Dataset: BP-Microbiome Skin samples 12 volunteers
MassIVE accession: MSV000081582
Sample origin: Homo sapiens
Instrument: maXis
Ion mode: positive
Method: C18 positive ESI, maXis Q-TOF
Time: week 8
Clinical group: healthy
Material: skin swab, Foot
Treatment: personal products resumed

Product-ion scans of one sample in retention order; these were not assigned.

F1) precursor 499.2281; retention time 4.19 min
VERY STRONG [>70%]: 261.1087. MEDIUM [10-30%]: 497.2307,262.1129. WEAK [<10%]: 258.9793,261.7669,300.1544,381.1994,139.0935,253.0409,278.1984,401.1715,225.1051,329.1145,103.0759,211.1327,147.0997,261.0630,211.0981,215.0970,227.1060,251.1692,271.0923,207.1367,260.0938,263.1144,496.3018,337.2060,443.2899,227.0521,234.0548,274.9584,439.2809,242.1620,429.2599,239.1245,266.0880.

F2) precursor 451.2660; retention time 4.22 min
VERY STRONG [>70%]: 451.2673,449.2528,228.1317,243.1158. STRONG [30-70%]: 179.0664,321.1391,229.1327,316.0520,209.0844,301.1712,393.2206,388.2570,164.0791,261.1094,415.2245,109.0640,220.1085,433.2607,438.1774,80.9948,361.1929,417.2239,431.1400,347.6531,372.2172,219.0627,101.0595,288.1468,443.2522,185.0938,348.0127,413.2136,449.2058,179.1037,287.1488,431.2762.

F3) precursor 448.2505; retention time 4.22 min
VERY STRONG [>70%]: 413.2145,227.1268. STRONG [30-70%]: 414.2263,432.2924,245.1357,155.0970,431.2528,211.1356,169.0859,187.0951,243.1189,293.2240,125.0927,171.0967,246.1348,145.1100,394.2654,155.1143,76.0280,259.1553,428.2554,127.0771,393.1294,411.7158,415.2116. MEDIUM [10-30%]: 95.0832,123.0797,139.0701,160.9998,225.1121,263.1775,446.3842,261.1336,395.2409,404.2793,222.9133.

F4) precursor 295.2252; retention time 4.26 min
VERY STRONG [>70%]: 155.0848,117.0659. STRONG [30-70%]: 183.1061,233.1324,218.1078,282.1651,181.1021,178.0704,171.1126,205.1532,183.1249,99.0908,179.1411,248.1227,122.1026,123.1130,135.1134,151.1099,133.0990,119.0835,234.1341,277.2191. MEDIUM [10-30%]: 101.0956,213.1221,208.1367. WEAK [<10%]: 277.7314,125.0906.

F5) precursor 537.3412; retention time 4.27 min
VERY STRONG [>70%]: 537.3387. STRONG [30-70%]: 155.1046,535.2903,245.0914,215.0710,407.6724,189.1676,531.5117,274.1978,321.0753,121.0658,437.2463,205.0735,419.2393,177.0506,403.1414,89.0639,341.1164,310.1732,361.2463,363.1682,291.1481,519.1912,535.3505,293.0984,341.1605,124.0832,143.1032,275.1664,315.1824,443.1858,471.1208,496.1784,519.3361,200.1022,251.1317.

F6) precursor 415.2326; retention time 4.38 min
VERY STRONG [>70%]: 415.2340. STRONG [30-70%]: 352.1976,181.0726,202.1376,397.1129,135.1156,377.2587,181.1368,183.1409,185.1426,227.1421,260.1389,395.3084,137.0985,361.2480,135.0833,394.1315,413.2186,227.1781,267.1627,190.9297,305.1971,98.1018,332.0750,289.1535,296.1112. MEDIUM [10-30%]: 155.0995,222.1040,197.0961,293.0676,125.0984,289.1873,302.1452,380.2339,111.0809,173.0945.

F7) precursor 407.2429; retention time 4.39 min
VERY STRONG [>70%]: 407.2445. STRONG [30-70%]: 389.2529,143.0675,217.1516,292.1189,167.1467,363.2666,92.0337,301.1009,187.0001,267.1757,319.1439,149.0519,227.1091,139.0514,275.1136,316.1783,355.2035,389.1894,223.1333,240.8430,231.1716,200.1386,251.1378,391.0984,225.1600,392.7238,293.1697,369.2205. MEDIUM [10-30%]: 153.0859,264.9609,265.0969,373.2192,294.8093,187.1089,315.6730.

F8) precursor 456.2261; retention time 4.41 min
VERY STRONG [>70%]: 239.1263. STRONG [30-70%]: 456.2260,211.0986,267.1223. MEDIUM [10-30%]: 245.1336,255.0938,95.0872,326.1857,109.0807,125.0950,143.1056,234.1888,179.1038,451.4389,137.0870,286.1191,453.2950,217.1516,365.2054,439.3299,241.1301,285.1146,247.1268,329.1436,438.7564,401.2276,431.1693,112.0847,163.1131,303.1412,439.1646,265.8905,347.1532,295.0858,301.8204,413.0241.

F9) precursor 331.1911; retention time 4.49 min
VERY STRONG [>70%]: 331.1938,150.0649. STRONG [30-70%]: 313.2335,137.0579,95.0464,188.0836,315.2704,315.1610,91.0276,99.0828,170.8889,224.1350,179.1037,211.1126,95.0794,189.1124,191.1412,203.1336,213.1800,277.2245,313.1596,251.0999,140.0730,269.1679,293.2121. MEDIUM [10-30%]: 295.2325,149.0598,223.1301,279.2306,175.0984,204.1208,295.1877,127.0794,153.1252,216.0456,289.1534.

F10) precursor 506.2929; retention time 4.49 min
VERY STRONG [>70%]: 301.1638,227.1285,245.1365,140.0636. STRONG [30-70%]: 182.1200,364.4040,179.1436,244.1305,111.1186,471.2433,109.0620,191.1129,93.0664,125.0616,203.1364,453.2568,473.3149,159.0810,181.1180,373.7069,228.1258,125.0949,219.1305,187.1142,404.4793,232.1003,145.1149,95.0503,153.0908,284.1553,316.2135,469.3271,111.0411,135.0786,179.1064,356.0731.

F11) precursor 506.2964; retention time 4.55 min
VERY STRONG [>70%]: 227.1289. STRONG [30-70%]: 245.1379,209.1128,119.0921,453.2572,504.2567,349.1709,191.1051,219.0628,253.1328,268.1839,451.2951,425.2537,171.0994,181.1207,487.3101,215.0650,235.1328,275.1300,473.2254,187.1088,193.9826,471.1420,283.1442,360.6833,133.1012,279.1210,476.1520,203.0231,503.3196,228.1258,301.1717,333.1735,454.2477,471.2575,376.2053.

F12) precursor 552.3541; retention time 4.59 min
VERY STRONG [>70%]: 552.3470. STRONG [30-70%]: 290.2149. MEDIUM [10-30%]: 102.0654,518.3218,352.2365,199.1612,299.2015,251.1159,351.2619,535.3224,258.9924,294.0828,380.1759,436.2368,550.3720,159.1112,521.1680,531.1863,354.2302,81.8793,435.2906,531.3026,177.1300,550.3028,273.1257,424.7171,549.3065,374.0378,137.0940,517.3627,209.0784,335.1907,372.1064,419.2368,468.1353,519.2726.

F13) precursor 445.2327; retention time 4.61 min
VERY STRONG [>70%]: 411.2705,300.9061. STRONG [30-70%]: 147.1191,252.1724,245.0759,303.2002,233.1466,97.0964,221.1275,321.2001,135.0048,201.1581,249.1164,169.1187,427.1624,193.0757,206.0569,240.1311,131.0884,137.0934,139.0023,144.1348,361.2841,409.2876,431.0251,385.0053,203.1281,212.1713,347.1793,269.1355,295.1850,311.1158,241.1425,349.2121,413.2223,443.2612.

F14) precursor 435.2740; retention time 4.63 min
VERY STRONG [>70%]: 435.2789,399.2393,433.2791. STRONG [30-70%]: 395.2060,368.8961,179.1066,227.1226,169.0851,213.1101,420.2796,179.0720,201.0538,342.9179,433.2315,373.1234,393.2719,259.1653,267.1596,173.1140,360.2458,229.1390,135.0857,189.1185,218.0785,273.0732,391.1734,228.1591,319.1477,351.1987,209.1159,391.1341. MEDIUM [10-30%]: 417.2489,231.1324,261.9088,284.1623,213.0844.

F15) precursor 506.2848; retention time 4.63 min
VERY STRONG [>70%]: 319.1619,453.2318,169.1084,321.1752,437.2465,181.1289,228.1230,345.2189,221.1452,239.1002,161.0909,184.0704,503.2875,125.0973,227.1213,232.0794,298.1812,141.0890,437.0677,445.2263,167.1005,277.1784,469.1984,489.3474,320.2104,439.1565,301.1337,387.2945,479.3026. STRONG [30-70%]: 248.1384,268.1808,189.1103,407.9254,423.1700,235.1482,283.0775.

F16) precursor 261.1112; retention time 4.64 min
VERY STRONG [>70%]: 261.1109. STRONG [30-70%]: 253.1109. MEDIUM [10-30%]: 110.0672,199.1192,207.1388,143.0320,258.3243,225.1483,227.1603,191.0370,109.1036,256.1403,233.1042,245.1382,137.0615,188.0729,197.0795,245.9201,209.1648,222.2612. WEAK [<10%]: 246.7937.

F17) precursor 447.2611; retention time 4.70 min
VERY STRONG [>70%]: 133.0652. STRONG [30-70%]: 241.1394,259.1428,139.1110,429.2534,133.0876,431.2148,173.1181,119.0878,297.1281,171.1022,309.2112,320.1676,157.1015,195.1196,333.2318,109.0641,352.1977,364.2108,414.2533,186.9757,225.1124,132.9981,185.1210,445.2639,109.1015,261.1404,441.7431,243.0540,243.1656,297.1555,415.2011. MEDIUM [10-30%]: 445.2225,267.1725,163.0369,181.0446.

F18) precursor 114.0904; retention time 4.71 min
VERY STRONG [>70%]: 114.0911. MEDIUM [10-30%]: 113.0718,114.0569. WEAK [<10%]: 113.9932.

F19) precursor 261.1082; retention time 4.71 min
VERY STRONG [>70%]: 261.1077. STRONG [30-70%]: 142.0444,227.1539,163.1104,241.0311,220.0967,109.1076,113.0591. MEDIUM [10-30%]: 243.1902. WEAK [<10%]: 168.9014.

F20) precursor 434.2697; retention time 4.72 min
VERY STRONG [>70%]: 227.1281,112.0888,399.2401,245.1285,111.0809,145.0694,223.1182,432.2264,434.2744,101.0615,397.2509,142.0918,381.1995,378.2322,153.0932. STRONG [30-70%]: 319.1880,389.2095,393.1964,217.1574,103.0558,263.1292,343.1863,348.8737,417.2200,423.1408,425.1961,155.1168,365.1709,394.1707,171.1098,349.2005,213.0754,400.1768,277.1317,363.2285,417.0048.

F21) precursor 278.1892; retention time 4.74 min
VERY STRONG [>70%]: 171.1358. STRONG [30-70%]: 261.1690,91.0541,261.2043,179.0904,233.1342,236.8979,81.0700,260.0586,207.1339,237.0938,198.0040,258.0780. MEDIUM [10-30%]: 231.1110.

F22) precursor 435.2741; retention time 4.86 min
VERY STRONG [>70%]: 433.2528,139.0514. STRONG [30-70%]: 187.1496,193.0921,161.0932,319.1829,307.2396,193.1446,249.1852,397.2990,142.0919,415.2166,263.1873,344.2331,125.0950,419.2895,432.6731,208.1136,145.1029,191.1413,195.0889,359.8494,398.2585,211.1704,219.1717,401.2617,225.1093,378.2710,416.1529,417.2689. MEDIUM [10-30%]: 315.1857,135.1133,165.0892,89.1239,121.0985,376.8611.

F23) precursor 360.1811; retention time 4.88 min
VERY STRONG [>70%]: 163.0770. STRONG [30-70%]: 243.1469,323.1445,186.0200,164.0793,105.0334,139.0936,155.1020,91.0504,343.1238. MEDIUM [10-30%]: 82.9440,149.0592,151.1074,279.1974,247.0809,297.2034,149.1296,159.0785,193.1197,325.2420,232.0762,265.1777,338.0683,360.1813,109.0599,161.1008,341.1859,109.0994,192.0714,164.8926,120.0747,169.0875,323.2517. WEAK [<10%]: 358.2786.

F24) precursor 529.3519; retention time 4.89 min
VERY STRONG [>70%]: 529.3494. STRONG [30-70%]: 235.1236,512.2205,260.1677,99.0393,293.2139,464.8804,268.0634,527.2726,495.3235,279.1808,346.2129,458.1498,439.1104,201.1636,285.1817,325.2205,479.2805,493.3172,141.0913,307.2147,259.1651,265.1745,515.3342,272.2392,349.2564,353.2429,474.2497,113.1014,163.0343,173.1259,473.3641,399.2946,152.0815,295.1882,140.0659.

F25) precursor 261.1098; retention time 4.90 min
VERY STRONG [>70%]: 261.1063. STRONG [30-70%]: 242.2579,225.1449,207.1424,95.0832,167.0360,99.0393,109.0619,157.0988,227.1659,226.1662. MEDIUM [10-30%]: 245.0444,243.1560,175.1404. WEAK [<10%]: 192.8407.

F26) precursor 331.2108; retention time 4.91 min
VERY STRONG [>70%]: 149.0574. STRONG [30-70%]: 137.0636,193.1638,116.0720,275.1133,136.0716,216.0280,320.1104,97.0982,96.0842,122.9166,313.2404,251.1817,314.2510,189.1182,311.0838,272.1439,99.0412,288.1940. MEDIUM [10-30%]: 220.9380,295.1846,315.0726,277.2111,197.1461,279.2020,313.1996,150.0632,297.2066,119.0833,274.1448,313.1278,171.0759,250.9361,228.2308,323.1264,329.1289.

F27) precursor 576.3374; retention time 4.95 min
VERY STRONG [>70%]: 264.1299,329.1544,275.0574,399.2327,221.1096,331.1410,437.2419. STRONG [30-70%]: 423.0224,372.1177,503.2751,559.3516,362.2026,541.3552,510.8222,136.9613,181.0966,400.8015,495.2707,278.1454,417.2780,435.2281,545.3078,298.2633,344.2184,311.1086,317.1652,519.2859,109.0620,440.2692,267.1561,389.1900,190.1284,280.2647,379.8385,309.1795,149.0446.

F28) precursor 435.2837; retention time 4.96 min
VERY STRONG [>70%]: 435.2814. STRONG [30-70%]: 293.1663,139.0509,185.0939,95.0930,173.1154. MEDIUM [10-30%]: 217.0813,109.0724,283.1475,314.9458,239.1553,159.0810,182.9903,375.2304,218.0900,311.1190,373.2714,417.2707,179.1064,125.0927,95.0678,118.0832,380.2609,389.2057,251.0779,329.1940,365.1862,349.2044,421.3518,158.0922,291.1954,317.1794,363.2021,336.1556,271.1186,399.2310.

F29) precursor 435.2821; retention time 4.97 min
VERY STRONG [>70%]: 435.2878. STRONG [30-70%]: 139.0512. MEDIUM [10-30%]: 398.1674,127.0741,193.1004,230.1541,133.9121,333.1955,140.0472,418.2600,178.0943,420.2794,197.0152,233.0836,303.1655,360.7250,419.2408,433.2823,107.0884,433.1323,214.0314,122.0433,280.2382. WEAK [<10%]: 265.1488,403.2570,433.1944,111.0789,418.2198,283.0741,377.0388,235.1329,399.2705,432.0739,223.1273,247.1529,121.0384.

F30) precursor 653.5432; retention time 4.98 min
VERY STRONG [>70%]: 338.2655. MEDIUM [10-30%]: 339.2711,599.3576,119.0617,93.0684,337.0311,604.9773,227.1345,171.0995,420.1857,284.1588,333.1664,337.1479,338.3113,133.0875,337.1054,443.7383,316.2957,127.0727,273.1421,651.3878,123.0798,338.7815,229.1479,390.1909,187.0409,339.3129,507.3418,79.0512,140.0684,304.1909,555.2736,617.3421,614.3600. WEAK [<10%]: 301.1371,391.1929.
